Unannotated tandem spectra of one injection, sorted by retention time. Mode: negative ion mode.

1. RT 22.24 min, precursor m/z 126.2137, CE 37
- [51.136:39]
- [71.528:40]
- [72.408:71]
- [85.262:48]
- [126.218:100]

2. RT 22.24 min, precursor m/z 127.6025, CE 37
- [51.912:78]
- [54.587:89]
- [56.865:74]
- [58.412:84]
- [64.552:100]
- [73.395:87]
- [93.656:81]
- [114.567:84]

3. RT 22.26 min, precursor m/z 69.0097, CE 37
- [64.878:60]
- [69.010:100]

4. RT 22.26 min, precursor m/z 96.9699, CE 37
- [78.959:100]
- [96.970:12]

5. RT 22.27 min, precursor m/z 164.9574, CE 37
- [78.959:45]
- [96.970:100]
- [121.030:8]

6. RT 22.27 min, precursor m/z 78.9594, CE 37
- [78.919:2]
- [78.959:100]
- [79.031:1]

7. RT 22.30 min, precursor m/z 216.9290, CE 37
- [78.959:57]
- [96.970:100]
- [198.919:11]

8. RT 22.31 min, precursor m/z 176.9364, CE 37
- [78.959:100]
- [158.926:24]
- [176.937:24]

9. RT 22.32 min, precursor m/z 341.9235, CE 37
- [126.905:100]

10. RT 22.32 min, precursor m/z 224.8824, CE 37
- [126.905:100]
- [224.883:2]

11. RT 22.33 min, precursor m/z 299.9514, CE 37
- [98.949:100]
- [126.906:4]

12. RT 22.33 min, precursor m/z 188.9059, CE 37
- [94.817:24]
- [126.905:100]
- [147.793:25]

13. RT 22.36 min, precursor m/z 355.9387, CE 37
- [126.905:100]

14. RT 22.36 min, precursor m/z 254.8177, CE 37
- [126.905:100]
- [254.818:10]

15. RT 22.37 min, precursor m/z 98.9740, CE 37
- [80.964:20]
- [82.954:100]

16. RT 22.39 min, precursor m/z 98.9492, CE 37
- [80.964:1]
- [82.954:4]
- [98.949:100]

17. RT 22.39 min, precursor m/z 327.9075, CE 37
- [126.905:100]

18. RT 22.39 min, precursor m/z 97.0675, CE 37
- [78.959:100]

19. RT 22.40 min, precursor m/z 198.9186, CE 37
- [78.959:100]
- [198.919:4]

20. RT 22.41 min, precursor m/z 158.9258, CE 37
- [78.959:63]
- [101.006:1]
- [158.926:100]

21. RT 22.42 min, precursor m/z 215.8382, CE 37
- [59.472:2]
- [63.600:2]
- [68.843:2]
- [73.726:2]
- [76.674:2]
- [94.356:2]
- [103.677:2]
- [126.905:46]
- [146.672:2]
- [215.838:100]

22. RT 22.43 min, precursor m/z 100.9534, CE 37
- [84.951:100]

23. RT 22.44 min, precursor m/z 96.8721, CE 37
- [78.959:100]

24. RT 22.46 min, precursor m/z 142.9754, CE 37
- [54.891:100]
- [57.640:79]
- [74.309:75]
- [82.883:80]
- [90.189:82]

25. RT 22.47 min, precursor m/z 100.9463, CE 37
- [84.951:4]
- [100.946:100]

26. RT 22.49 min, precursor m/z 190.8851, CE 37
- [51.320:2]
- [54.406:2]
- [60.771:2]
- [70.813:2]
- [71.526:7]
- [77.612:2]
- [126.017:2]
- [154.642:2]
- [171.654:2]
- [174.890:29]
- [190.885:100]

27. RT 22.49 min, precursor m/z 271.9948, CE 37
- [98.949:100]
- [102.056:63]
- [174.078:42]
- [222.086:4]
- [238.227:5]
- [243.032:5]

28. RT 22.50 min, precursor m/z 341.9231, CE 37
- [63.032:2]
- [76.042:2]
- [78.959:3]
- [98.098:3]
- [126.905:100]
- [131.118:3]
- [296.145:2]
- [313.375:3]

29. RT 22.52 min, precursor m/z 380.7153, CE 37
- [126.905:100]
- [380.716:11]

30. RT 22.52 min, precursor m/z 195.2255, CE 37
- [78.959:42]
- [96.970:100]
- [158.926:4]
- [176.936:9]

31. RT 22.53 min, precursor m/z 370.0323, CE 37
- [96.970:8]
- [102.056:30]
- [103.109:6]
- [126.905:100]
- [174.078:55]

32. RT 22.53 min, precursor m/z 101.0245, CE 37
- [84.951:100]

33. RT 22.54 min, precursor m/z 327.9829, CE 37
- [126.905:100]

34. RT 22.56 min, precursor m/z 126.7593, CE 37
- [126.905:100]

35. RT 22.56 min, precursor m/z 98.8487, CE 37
- [80.963:18]
- [82.954:100]

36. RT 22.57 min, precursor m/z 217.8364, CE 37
- [126.905:57]
- [130.831:4]
- [217.836:100]

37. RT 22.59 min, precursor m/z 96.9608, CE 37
- [78.959:100]

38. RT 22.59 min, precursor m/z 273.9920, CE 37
- [50.671:11]
- [56.120:13]
- [90.852:11]
- [98.949:71]
- [100.946:100]
- [154.809:14]
- [244.539:12]

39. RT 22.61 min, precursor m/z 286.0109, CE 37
- [51.233:4]
- [56.165:5]
- [60.629:4]
- [63.268:4]
- [70.973:4]
- [71.186:4]
- [83.184:5]
- [98.949:100]
- [123.668:4]

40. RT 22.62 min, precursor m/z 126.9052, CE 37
- [126.905:100]

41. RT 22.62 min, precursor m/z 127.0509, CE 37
- [126.905:100]
- [127.049:1]

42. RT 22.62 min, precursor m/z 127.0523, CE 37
- [126.905:100]
- [127.050:1]

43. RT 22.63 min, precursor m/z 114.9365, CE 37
- [71.014:3]
- [71.982:3]
- [75.927:2]
- [114.937:100]

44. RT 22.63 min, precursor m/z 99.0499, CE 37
- [80.963:20]
- [82.954:100]

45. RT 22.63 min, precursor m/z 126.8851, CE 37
- [126.905:100]

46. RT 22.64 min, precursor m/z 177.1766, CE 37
- [78.959:100]
- [158.926:23]

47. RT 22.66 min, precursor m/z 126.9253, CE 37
- [126.905:100]

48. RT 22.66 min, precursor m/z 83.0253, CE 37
- [54.467:10]
- [57.244:13]
- [64.561:11]
- [67.237:11]
- [83.025:100]

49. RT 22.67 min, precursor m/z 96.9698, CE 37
- [78.959:100]
- [96.970:11]

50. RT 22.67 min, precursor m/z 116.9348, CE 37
- [65.418:8]
- [73.030:62]
- [74.729:8]
- [82.532:8]
- [98.548:7]
- [104.129:8]
- [115.281:7]
- [116.935:100]

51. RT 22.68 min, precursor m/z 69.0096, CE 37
- [69.009:100]

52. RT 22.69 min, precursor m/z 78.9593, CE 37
- [62.964:1]
- [78.959:100]

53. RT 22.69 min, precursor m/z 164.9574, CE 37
- [78.959:46]
- [96.970:100]
- [121.030:8]

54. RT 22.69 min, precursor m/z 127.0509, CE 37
- [126.905:100]
- [127.048:1]

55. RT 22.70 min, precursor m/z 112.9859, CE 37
- [51.274:16]
- [59.184:14]
- [59.631:15]
- [60.619:15]
- [68.996:100]
- [69.449:15]

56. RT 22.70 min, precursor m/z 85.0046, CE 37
- [51.272:13]
- [85.005:100]

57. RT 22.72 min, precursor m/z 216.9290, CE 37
- [78.959:63]
- [96.970:100]
- [198.919:12]

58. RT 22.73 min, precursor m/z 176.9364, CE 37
- [78.959:100]
- [158.926:21]
- [176.937:18]

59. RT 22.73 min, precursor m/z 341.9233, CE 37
- [126.905:100]

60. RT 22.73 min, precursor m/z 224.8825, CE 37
- [126.905:100]

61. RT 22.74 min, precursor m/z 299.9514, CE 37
- [98.949:100]
- [126.905:4]

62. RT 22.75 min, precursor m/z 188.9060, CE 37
- [74.462:21]
- [78.470:19]
- [125.572:24]
- [126.905:100]
- [160.187:24]

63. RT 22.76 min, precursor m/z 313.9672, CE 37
- [98.949:100]
- [126.905:26]

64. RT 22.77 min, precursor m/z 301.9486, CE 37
- [71.648:3]
- [71.652:7]
- [97.389:2]
- [100.946:100]

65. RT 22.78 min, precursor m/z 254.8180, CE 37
- [126.905:100]
- [254.818:10]

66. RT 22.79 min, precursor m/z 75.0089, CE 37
- [72.993:7]
- [75.009:100]

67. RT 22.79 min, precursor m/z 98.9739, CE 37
- [80.963:15]
- [82.954:100]

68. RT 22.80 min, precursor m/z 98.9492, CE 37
- [80.964:1]
- [82.954:5]
- [98.949:100]

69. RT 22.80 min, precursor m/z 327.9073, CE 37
- [126.905:100]

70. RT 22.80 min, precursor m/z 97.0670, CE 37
- [78.959:100]

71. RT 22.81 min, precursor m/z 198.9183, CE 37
- [78.959:100]
- [198.919:5]

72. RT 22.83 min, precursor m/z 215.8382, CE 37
- [76.047:1]
- [126.905:48]
- [132.064:1]
- [215.838:100]

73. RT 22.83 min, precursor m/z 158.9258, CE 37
- [65.789:2]
- [78.959:66]
- [158.926:100]

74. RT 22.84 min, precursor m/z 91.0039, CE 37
- [54.290:99]
- [56.423:97]
- [57.899:98]
- [63.573:94]
- [78.043:100]
- [82.741:96]

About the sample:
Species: Mus musculus
Acquired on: Thermo Q Exactive Plus Orbitrap
Preparation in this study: Hepatocytes extracted on dry ice with 80:20 methanol:water, dried, reconstituted in acetonitrile:methanol:water; mixed mode HILICpak VT50 2D column, Q Exactive Plus, negative ESI, full MS 65-975 m/z.
Material: primary hepatocytes
Treatment: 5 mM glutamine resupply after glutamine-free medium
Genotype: wild type
Time: 60 min after glutamine
Run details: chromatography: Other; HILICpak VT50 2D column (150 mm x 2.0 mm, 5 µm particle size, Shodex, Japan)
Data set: GLS2KO vs WT mouse hepatocytes
